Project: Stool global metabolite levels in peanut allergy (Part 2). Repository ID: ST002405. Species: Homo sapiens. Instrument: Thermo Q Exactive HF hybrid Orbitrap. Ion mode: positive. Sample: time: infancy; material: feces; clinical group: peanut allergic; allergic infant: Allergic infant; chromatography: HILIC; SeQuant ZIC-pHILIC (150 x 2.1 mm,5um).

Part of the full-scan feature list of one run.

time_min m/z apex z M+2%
12.87 144.9826 3.7e5 - -
12.87 426.1602 3.3e5 1 -
12.87 426.1637 3.1e5 1 -
12.87 123.0409 2.5e5 - -
12.87 97.0291 2.0e5 - -
12.87 223.0934 1.8e5 - -
12.87 248.1676 1.6e5 - -
12.89 372.1861 2.4e5 1 -
12.92 224.1122 2.8e5 - -
12.92 162.0396 2.6e5 - -
12.92 372.1897 2.2e5 1 -
12.96 205.1191 3.3e5 - -
12.99 89.1080 5.4e5 - -
12.99 106.0869 4.3e5 - -
12.99 311.2092 1.9e5 1 -
13.01 175.1445 8.8e5 - -
13.01 146.0815 8.1e5 - -
13.01 506.2065 4.3e5 - -
13.01 106.0868 3.8e5 - -
13.01 170.1656 2.9e5 - -
13.01 409.1798 2.5e5 1 -
13.01 300.3390 1.8e5 - -
13.01 146.9808 1.7e5 - -
13.01 174.0403 1.7e5 - -
13.01 74.0608 1.6e5 - -
13.03 409.1837 2.6e5 - -
13.05 489.1799 1.7e5 - -
13.12 173.1291 1.5e5 - -
13.14 266.1238 8.1e5 - -
13.14 156.0772 7.8e5 - -
13.14 301.1495 2.5e5 1 -
13.14 204.1351 1.7e5 - -
13.14 231.1695 1.4e5 - -
13.16 278.1251 1.1e6 1 -
13.16 301.1521 2.2e5 1 -
13.16 311.2063 2.1e5 - -
13.16 278.0859 2.0e5 1 -
13.16 146.9809 1.9e5 - -
13.16 231.1713 1.6e5 - -
13.18 144.9826 5.1e5 - -
